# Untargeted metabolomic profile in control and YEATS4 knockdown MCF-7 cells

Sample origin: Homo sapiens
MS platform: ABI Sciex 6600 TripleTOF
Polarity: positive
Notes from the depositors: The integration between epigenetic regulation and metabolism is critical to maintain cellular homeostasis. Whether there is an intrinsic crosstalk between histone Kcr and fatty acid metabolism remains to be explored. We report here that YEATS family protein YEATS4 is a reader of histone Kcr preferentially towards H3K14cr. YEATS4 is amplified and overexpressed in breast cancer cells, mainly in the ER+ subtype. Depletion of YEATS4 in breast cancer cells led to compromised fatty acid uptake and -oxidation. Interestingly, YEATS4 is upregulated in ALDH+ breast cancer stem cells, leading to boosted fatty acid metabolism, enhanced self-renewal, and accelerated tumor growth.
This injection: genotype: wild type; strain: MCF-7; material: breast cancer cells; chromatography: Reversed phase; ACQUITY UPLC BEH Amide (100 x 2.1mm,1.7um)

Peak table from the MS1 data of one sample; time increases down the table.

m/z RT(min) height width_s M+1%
272.269 0.58 1.2e5 3 18
432.254 0.58 1.0e5 2 -
502.393 0.58 9.1e4 3 28
119.088 0.58 3.0e4 3 -
211.177 0.58 1.5e4 2 -
387.198 0.59 1.1e6 3 21
404.222 0.59 1.3e5 2 22
228.204 0.59 6.5e4 2 15
105.073 0.59 4.8e4 3 6
267.132 0.59 3.2e4 3 -
180.108 0.59 2.5e4 2 -
281.112 0.59 2.0e4 3 -
369.184 0.59 1.6e4 3 -
385.290 0.60 1.6e6 4 23
867.554 0.60 1.4e5 3 45
884.581 0.60 1.2e5 3 51
889.537 0.60 4.1e4 3 59
521.390 0.60 3.0e4 2 -
171.155 0.60 2.8e4 2 -
924.578 0.60 1.6e4 3 53
546.423 0.62 8.3e4 2 29
361.288 0.62 5.7e4 4 26
363.303 0.62 4.6e4 5 26
389.319 0.62 3.1e4 4 34
526.451 0.62 2.0e4 3 31
359.271 0.62 2.0e4 5 27
86.099 0.62 1.9e4 3 -
838.594 0.63 8.5e4 3 46
164.079 0.63 3.3e4 3 -
365.318 0.63 2.0e4 4 26
512.437 0.63 1.4e4 3 -
387.303 0.64 1.0e5 5 30
590.452 0.64 9.8e4 2 -
821.568 0.64 7.4e4 3 48
849.543 0.64 4.9e4 5 52
793.536 0.64 2.9e4 3 46
810.561 0.64 2.7e4 2 48
843.551 0.64 2.5e4 3 45
570.479 0.64 1.8e4 2 -
819.550 0.64 1.6e4 4 45
836.579 0.64 1.3e4 2 49
339.303 0.65 8.0e5 3 18
311.271 0.65 3.1e5 3 18
337.287 0.65 1.1e5 4 19
313.286 0.65 5.4e4 3 21
803.555 0.65 3.5e4 3 47
325.285 0.65 2.9e4 4 -
335.270 0.65 1.7e4 3 23
795.548 0.65 1.5e4 3 35
775.525 0.65 1.4e4 3 42
316.332 0.66 3.0e5 4 19
202.092 0.66 5.9e4 2 -
80.052 0.66 4.6e4 2 -
219.119 0.66 2.5e4 2 -
285.253 0.66 2.2e4 3 -
614.508 0.66 1.5e4 2 -
785.544 0.66 1.3e4 3 49
634.476 0.67 5.7e4 2 35
558.460 0.67 2.2e4 2 -
437.390 0.67 2.0e4 3 -
600.494 0.67 1.3e4 3 -
288.302 0.68 3.9e6 3 13
74.061 0.68 2.0e4 3 -
678.505 0.69 4.4e4 3 41
205.093 0.69 1.4e4 14 -
433.350 0.70 1.8e4 6 32
332.327 0.70 1.4e4 3 24
625.542 0.70 1.4e4 6 -
136.066 0.71 3.8e4 9 -
149.027 0.71 2.8e4 11 -
433.347 0.71 1.6e4 3 36
144.053 0.72 9.9e4 2 -
722.535 0.72 2.3e4 5 41
649.545 0.72 1.8e4 3 46
422.305 0.72 1.4e4 2 -
577.542 0.74 4.3e5 2 37
603.560 0.74 2.3e5 3 39
575.528 0.74 2.2e5 2 38
355.078 0.74 1.2e5 2 16
601.545 0.74 3.0e4 3 36
599.527 0.74 2.6e4 3 40
623.528 0.74 1.7e4 5 40
625.547 0.74 1.7e4 7 36
589.543 0.74 1.4e4 3 43
771.546 0.74 1.3e4 3 -
549.509 0.75 1.2e5 3 36
547.494 0.75 4.9e4 3 38
521.478 0.75 4.4e4 3 -
344.275 0.75 2.8e4 2 -
523.490 0.75 2.1e4 3 -
246.161 0.76 9.3e4 2 -
114.095 0.76 6.3e4 3 -
289.304 0.79 7.3e4 2 -
856.616 0.79 1.3e4 6 -
808.620 0.80 5.2e5 3 43
806.602 0.80 3.5e5 3 43
276.291 0.80 3.0e5 3 8
834.634 0.80 1.6e5 3 48
804.585 0.80 1.1e5 3 48
862.666 0.80 7.2e4 2 44
